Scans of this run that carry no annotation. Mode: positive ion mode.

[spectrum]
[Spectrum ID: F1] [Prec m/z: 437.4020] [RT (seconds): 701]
# m/z	I(rel)
195.114	13
207.096	21
225.153	17
233.055	14
239.146	21
249.129	16
265.124	23
267.147	34
275.176	62
281.243	34
285.139	29
293.191	33
295.196	24
299.170	30
307.141	14
309.186	20
311.161	60
313.205	52
321.197	17
324.259	19
325.165	16
327.227	14
335.291	16
337.224	19
339.249	21
340.180	14
353.217	14
356.220	19
361.246	14
381.271	27
393.315	15
401.270	42
418.290	14
419.287	100
420.281	27
421.333	48

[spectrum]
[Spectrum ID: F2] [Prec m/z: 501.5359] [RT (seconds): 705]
# m/z	I(rel)
195.097	10
209.150	9
225.147	14
251.196	8
253.135	9
265.149	7
267.230	14
277.163	30
279.195	11
297.330	7
307.234	28
308.205	9
309.206	14
323.088	12
333.270	9
347.229	8
351.217	8
363.140	23
375.130	23
377.157	30
378.170	9
387.276	16
388.228	7
391.185	7
402.225	8
403.280	100
404.274	39
405.229	10
417.160	8
421.329	68
422.292	14
431.188	8
445.204	36
446.235	8
459.145	6
485.171	10

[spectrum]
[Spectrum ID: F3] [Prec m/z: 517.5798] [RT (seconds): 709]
# m/z	I(rel)
181.052	5
207.059	6
233.157	6
249.117	6
263.165	5
267.251	11
275.131	10
276.216	4
277.148	9
293.109	5
295.108	6
309.230	19
321.170	9
331.197	5
335.253	8
339.114	11
345.181	5
363.252	12
367.072	11
375.297	11
379.146	26
381.158	6
391.106	20
393.152	19
395.261	6
401.291	35
402.264	6
407.146	9
419.257	55
420.134	8
433.130	6
437.316	100
438.344	27
447.186	17
461.199	31
462.196	7

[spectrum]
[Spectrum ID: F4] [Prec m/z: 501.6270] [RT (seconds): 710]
# m/z	I(rel)
183.171	6
209.084	15
225.128	14
251.190	7
265.201	16
267.181	12
277.172	35
278.205	6
279.186	11
295.265	7
307.282	24
308.243	8
309.234	21
323.093	16
347.202	12
351.070	11
361.336	8
363.131	20
375.152	32
377.141	27
387.274	10
388.157	10
389.253	6
391.183	11
402.319	8
403.307	100
404.282	29
405.249	11
417.108	12
421.306	59
422.349	18
431.169	14
445.179	39
446.215	9
459.253	10
485.256	14

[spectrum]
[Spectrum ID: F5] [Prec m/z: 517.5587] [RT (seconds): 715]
# m/z	I(rel)
183.071	7
191.162	4
195.074	6
197.113	5
211.156	5
249.076	6
265.209	4
267.117	8
275.189	12
277.150	6
281.176	7
293.173	5
307.190	6
309.213	19
339.072	11
363.195	5
367.158	8
375.268	7
379.150	22
380.078	4
381.134	6
391.093	21
392.142	6
393.113	19
401.274	27
402.307	10
407.170	9
419.313	47
420.268	15
421.175	5
433.166	5
437.300	100
438.291	31
447.154	7
461.194	30
462.195	4

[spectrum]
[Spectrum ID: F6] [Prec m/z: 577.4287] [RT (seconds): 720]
# m/z	I(rel)
391.088	2
393.143	3
401.333	8
402.305	3
419.274	13
420.317	4
437.285	3
461.244	4
517.250	100
518.217	30

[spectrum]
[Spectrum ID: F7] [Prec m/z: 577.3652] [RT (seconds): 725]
# m/z	I(rel)
275.202	2
363.243	3
393.166	4
401.295	5
419.303	18
420.326	6
437.299	2
461.200	3
517.241	100
518.218	29

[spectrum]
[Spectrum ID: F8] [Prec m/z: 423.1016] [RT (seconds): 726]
# m/z	I(rel)
181.133	7
197.119	6
237.145	10
239.160	11
249.103	9
251.144	11
253.272	7
261.205	6
265.209	7
267.113	11
269.231	34
279.146	13
293.139	7
295.164	73
296.150	15
297.150	16
298.143	8
299.207	8
308.242	6
309.226	43
310.189	7
311.221	12
313.208	7
323.166	11
325.233	9
337.198	6
339.211	6
341.217	11
351.244	10
363.221	22
364.264	8
365.249	12
391.295	17
403.323	100
404.292	33
405.314	13

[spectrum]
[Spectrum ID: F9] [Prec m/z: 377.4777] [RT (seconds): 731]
# m/z	I(rel)
155.089	5
157.162	7
159.075	9
171.220	7
183.072	16
185.029	8
195.024	5
197.107	15
199.116	5
209.106	5
213.154	11
223.116	5
226.180	8
227.142	7
237.140	10
238.108	5
239.048	4
240.304	6
251.133	43
252.146	13
253.135	18
254.139	5
267.144	4
269.198	6
279.185	11
283.247	7
293.211	100
294.195	17
295.247	5
296.212	6
297.183	27
307.198	32
308.192	7
309.193	5
335.286	7
349.275	4

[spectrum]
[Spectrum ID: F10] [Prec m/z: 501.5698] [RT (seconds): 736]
# m/z	I(rel)
169.070	8
191.167	5
195.116	7
211.149	5
225.137	7
253.212	6
265.152	12
267.164	16
277.153	28
295.223	7
297.197	7
307.239	34
308.169	7
309.207	18
311.130	7
323.065	15
333.294	8
347.213	11
351.094	14
363.154	30
364.091	5
365.183	9
375.104	20
376.057	5
377.137	36
387.154	5
391.141	11
403.315	100
404.319	26
405.179	10
417.169	7
421.332	57
422.364	15
431.207	15
445.196	43
446.249	14

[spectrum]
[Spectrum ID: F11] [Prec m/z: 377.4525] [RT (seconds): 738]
# m/z	I(rel)
157.130	6
159.150	6
171.100	5
183.128	12
184.169	4
194.981	8
197.106	17
199.100	9
223.150	6
226.117	5
227.226	6
231.159	5
250.133	7
251.144	25
252.051	4
252.286	5
253.174	15
254.194	6
263.166	5
266.281	5
267.334	6
278.174	4
279.194	50
280.170	17
281.170	13
292.140	6
293.164	44
294.016	10
297.196	100
298.166	6
306.135	5
307.180	8
324.272	4
332.303	5
335.260	5
358.211	5

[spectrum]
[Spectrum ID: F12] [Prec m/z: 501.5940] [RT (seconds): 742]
# m/z	I(rel)
183.153	6
195.165	6
213.170	5
225.125	11
251.181	7
265.193	8
267.214	20
277.171	18
279.240	5
281.207	5
307.206	25
308.240	6
309.257	12
310.290	5
323.103	12
333.205	5
337.144	4
347.270	8
349.100	7
351.130	9
363.137	26
375.117	15
377.137	23
378.177	5
391.194	9
401.254	5
403.304	100
404.295	31
405.193	8
417.160	7
421.319	51
422.332	18
431.156	9
432.165	5
445.226	35
446.194	8

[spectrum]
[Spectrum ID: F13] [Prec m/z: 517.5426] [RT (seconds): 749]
# m/z	I(rel)
249.178	10
263.161	6
267.196	6
275.154	8
293.138	5
295.207	5
299.193	5
307.223	7
309.210	19
319.138	5
321.242	10
339.081	13
350.255	6
353.069	5
365.181	6
367.154	5
375.284	6
379.112	18
380.134	5
381.173	6
391.142	16
393.109	11
394.173	6
395.298	5
401.304	35
402.297	8
405.160	7
407.152	8
419.306	42
420.312	14
421.185	4
437.317	100
438.331	26
439.361	6
447.135	12
461.174	19

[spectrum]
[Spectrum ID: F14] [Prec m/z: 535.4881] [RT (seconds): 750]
# m/z	I(rel)
218.805	14
235.272	9
238.085	12
240.834	12
278.084	8
279.124	10
285.161	40
290.241	8
311.300	13
313.285	24
333.361	17
334.991	9
353.145	14
355.772	15
359.086	11
369.210	11
372.189	19
374.929	13
392.022	8
393.268	90
394.329	26
402.241	10
419.229	21
419.715	11
420.275	14
437.260	100
438.378	43
455.462	31
457.313	15
474.178	11
475.322	89
476.345	41
487.157	13
490.459	11
517.615	12
518.472	21

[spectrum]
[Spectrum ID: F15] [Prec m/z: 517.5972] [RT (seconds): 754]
# m/z	I(rel)
183.158	7
223.175	7
249.180	6
263.164	7
267.246	8
275.165	10
281.225	8
293.178	7
295.286	8
299.165	5
307.172	9
309.178	16
319.238	8
321.207	9
327.115	6
339.060	12
363.233	11
365.044	6
367.130	7
375.249	9
379.115	19
391.100	11
393.127	23
395.250	7
401.312	31
402.284	8
419.326	46
420.316	12
421.180	6
433.142	10
437.334	100
438.307	32
439.283	7
447.185	9
461.216	29
475.209	8

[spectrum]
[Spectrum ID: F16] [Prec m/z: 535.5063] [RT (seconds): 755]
# m/z	I(rel)
185.085	6
193.112	16
211.135	6
251.226	6
268.212	6
275.301	6
281.159	6
285.159	19
296.349	7
347.191	10
351.347	6
353.296	6
393.306	100
394.324	25
402.325	6
406.198	13
419.271	38
420.344	22
436.814	6
437.319	88
438.348	29
439.268	10
455.300	13
457.282	12
459.272	34
461.204	6
464.132	12
475.198	29
477.222	63
490.089	6
491.271	7
505.431	6
517.273	41
518.248	8
519.202	10
527.710	8

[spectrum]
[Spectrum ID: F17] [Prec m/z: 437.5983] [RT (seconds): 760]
# m/z	I(rel)
145.144	14
169.093	14
183.060	22
189.137	16
211.108	21
223.147	15
225.137	20
237.146	14
259.156	19
267.212	46
268.082	17
269.216	17
275.144	36
281.133	21
285.227	20
293.198	45
295.238	28
299.145	49
300.167	15
307.181	41
309.223	44
311.153	24
313.143	44
321.226	16
335.243	15
337.210	18
339.214	23
353.259	19
367.246	21
381.268	74
382.257	26
395.202	17
401.309	100
402.278	23
419.343	94
420.324	19

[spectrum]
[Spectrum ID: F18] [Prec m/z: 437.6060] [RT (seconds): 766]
# m/z	I(rel)
183.110	21
185.110	15
197.132	14
209.162	15
223.118	17
239.180	14
241.209	15
253.160	14
259.170	34
263.267	21
265.208	15
267.129	39
275.161	36
281.207	27
285.160	17
287.203	15
293.146	30
299.164	78
300.182	20
307.242	42
309.256	36
311.122	25
313.203	43
314.200	20
327.232	23
337.245	22
339.273	23
341.191	17
353.239	17
367.252	19
381.245	100
382.181	20
401.272	79
402.239	16
419.301	65
420.299	27

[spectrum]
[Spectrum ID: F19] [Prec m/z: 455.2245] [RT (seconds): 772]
# m/z	I(rel)
157.991	3
172.213	5
173.068	3
184.153	4
185.044	6
199.168	3
244.280	3
245.287	4
255.083	3
263.110	5
264.147	3
267.122	5
271.280	3
285.164	7
299.203	4
303.138	9
310.361	6
311.122	3
312.341	63
313.376	100
314.392	14
329.096	3
339.212	3
343.991	4
353.245	3
417.407	8
419.388	17
420.237	4
423.361	17
424.333	7
435.338	10
436.262	8
437.252	11
438.125	4
438.408	5
453.555	4

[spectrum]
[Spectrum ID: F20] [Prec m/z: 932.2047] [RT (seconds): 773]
# m/z	I(rel)
415.160	25
437.439	45
491.179	37
505.178	27
534.803	26
602.147	24
603.518	28
649.384	100
650.559	31
673.368	88
675.424	67
685.181	52
711.337	35
712.831	28
750.991	28
774.392	32
789.775	48
831.397	31
835.510	28
840.849	24
849.409	27
851.160	44
872.412	25
891.026	26
893.242	48
893.961	27
894.564	44
908.810	42
909.483	25
911.248	25
911.743	70
912.567	78
913.616	35
914.547	48
915.368	46
917.934	25

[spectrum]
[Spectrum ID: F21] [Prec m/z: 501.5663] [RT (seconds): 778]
# m/z	I(rel)
169.163	5
183.136	9
195.117	6
209.151	9
213.173	8
225.206	12
251.161	7
265.152	10
267.171	15
277.165	21
278.189	5
279.215	8
307.224	36
308.219	11
309.241	16
323.076	12
333.278	7
337.165	6
347.185	9
351.172	12
363.121	21
365.231	7
375.125	14
377.157	23
389.193	7
391.204	11
403.300	100
404.301	33
405.271	11
417.148	8
421.350	61
422.323	18
431.150	17
439.294	6
445.192	40
446.185	8

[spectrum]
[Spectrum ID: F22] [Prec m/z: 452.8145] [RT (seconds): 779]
# m/z	I(rel)
172.208	8
295.112	12
301.159	4
307.271	16
309.171	26
310.376	8
312.388	100
313.180	9
313.387	10
325.150	22
337.175	5
338.152	4
339.145	9
365.161	7
367.236	4
383.248	5
403.317	5
407.287	8
408.245	5
409.289	6
410.197	16
411.273	35
412.201	6
412.773	4
413.198	15
417.259	9
421.322	16
423.331	4
425.340	44
426.317	13
431.461	6
431.902	4
432.885	7
433.200	11
435.276	79
436.296	19

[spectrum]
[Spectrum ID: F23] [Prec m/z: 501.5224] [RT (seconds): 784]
# m/z	I(rel)
169.133	7
183.169	6
195.122	6
209.061	6
213.208	10
223.129	5
251.198	5
265.157	16
267.181	16
277.134	18
279.202	9
297.236	7
307.215	41
308.204	13
309.220	8
311.111	6
323.091	10
324.078	5
347.251	8
351.080	10
361.270	5
363.114	19
375.090	14
377.146	18
378.198	6
391.129	12
403.298	100
404.350	35
405.224	11
417.182	8
421.312	59
422.305	19
431.164	12
445.219	44
446.190	9
459.214	7

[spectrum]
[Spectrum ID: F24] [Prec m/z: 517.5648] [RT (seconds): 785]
# m/z	I(rel)
183.152	6
191.177	5
249.164	9
263.147	7
267.236	9
275.152	7
281.160	6
283.199	8
293.088	5
307.209	9
309.239	18
319.152	5
325.233	7
339.060	17
345.221	10
363.279	13
367.102	10
375.302	8
379.135	31
380.080	6
381.147	7
391.101	9
393.120	21
401.273	27
402.252	9
407.172	7
419.297	42
420.257	11
421.142	10
433.241	9
437.305	100
438.320	33
447.110	9
461.190	22
462.178	5
515.350	6

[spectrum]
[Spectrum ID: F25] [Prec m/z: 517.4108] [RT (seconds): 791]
# m/z	I(rel)
183.080	5
189.154	5
249.108	5
263.103	5
267.173	7
269.135	4
275.111	7
277.197	7
293.229	7
309.248	13
319.137	7
325.227	8
339.133	8
349.322	5
363.258	9
367.092	8
375.273	13
379.166	20
380.149	5
381.213	6
391.115	13
393.092	8
394.072	5
401.283	21
402.330	6
419.314	57
420.359	17
433.177	7
437.284	100
438.238	29
447.198	7
461.176	26
462.203	6
475.194	7
499.196	6
515.343	35

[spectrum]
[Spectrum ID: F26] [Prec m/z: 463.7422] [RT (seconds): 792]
# m/z	I(rel)
177.042	4
199.047	5
245.138	4
251.149	4
265.103	6
267.155	4
275.162	4
277.227	8
279.158	17
293.185	5
305.165	12
307.281	8
319.229	10
320.390	4
333.160	7
337.160	10
339.198	4
347.249	8
351.326	8
355.169	38
356.184	17
357.189	6
363.220	5
377.214	8
383.290	11
385.272	6
394.332	7
401.322	9
403.297	100
404.313	27
405.163	5
409.261	4
419.280	6
421.392	10
445.201	7
447.336	6

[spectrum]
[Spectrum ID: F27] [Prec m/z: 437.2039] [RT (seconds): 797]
# m/z	I(rel)
159.124	19
169.138	15
183.141	16
197.193	16
211.128	16
223.122	14
225.144	14
241.130	18
259.101	17
267.196	30
275.160	21
281.230	19
287.165	13
293.148	19
295.125	20
299.166	47
307.191	34
309.270	27
311.203	39
313.179	81
321.168	15
325.193	17
327.163	18
335.212	17
337.217	20
339.125	24
353.178	14
363.260	17
367.211	36
381.233	51
395.273	20
401.298	48
402.286	14
419.325	100
420.247	23
423.304	17

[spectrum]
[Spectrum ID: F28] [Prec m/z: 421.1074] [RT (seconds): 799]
# m/z	I(rel)
157.128	4
183.136	5
195.142	7
197.190	5
209.148	8
211.170	5
213.178	6
223.146	5
225.204	15
237.157	6
251.148	8
265.179	12
267.160	13
277.193	30
278.225	4
279.176	7
281.211	6
283.203	12
293.271	4
295.238	7
297.214	17
298.231	4
307.221	35
308.157	7
309.225	12
311.256	6
319.220	4
323.238	7
333.330	7
335.217	4
337.279	6
347.281	5
351.284	7
365.249	18
403.320	100
404.322	26

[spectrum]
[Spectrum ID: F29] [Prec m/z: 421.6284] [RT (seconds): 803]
# m/z	I(rel)
157.108	5
171.133	5
183.075	5
199.151	7
209.174	5
225.092	5
226.205	7
227.172	5
237.191	6
251.160	9
267.199	10
269.138	5
277.115	16
278.145	7
279.131	6
283.163	9
295.198	13
296.172	6
297.206	8
307.247	22
308.202	9
309.246	12
311.311	5
319.295	6
323.140	8
335.221	7
337.199	10
347.264	6
351.227	25
365.260	19
366.295	5
379.262	7
393.403	6
403.303	100
404.278	39
405.323	5

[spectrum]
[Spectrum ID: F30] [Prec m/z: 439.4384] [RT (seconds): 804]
# m/z	I(rel)
157.058	2
199.125	3
251.166	5
267.244	4
269.202	12
277.187	3
295.210	9
297.245	2
301.165	4
305.250	2
309.248	11
310.333	4
311.293	24
312.383	7
313.191	100
314.208	20
327.186	31
328.229	7
337.240	3
339.249	5
341.234	36
342.226	10
351.152	2
355.308	7
393.341	2
403.294	30
404.309	8
421.310	64
422.310	17

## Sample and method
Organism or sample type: Fungi
Mass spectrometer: amaZon X
Preparation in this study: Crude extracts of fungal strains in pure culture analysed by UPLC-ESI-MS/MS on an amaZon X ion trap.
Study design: Crude extracts of many fungal strains isolated from plant root endosphere were profiled by UPLC-ESI-MS/MS for chemotaxonomy. Each run is a different strain in pure culture.
Method: UPLC-ESI-MS/MS, amaZon X
Setting: root endosphere isolate
Material: crude extract of pure fungal culture
Data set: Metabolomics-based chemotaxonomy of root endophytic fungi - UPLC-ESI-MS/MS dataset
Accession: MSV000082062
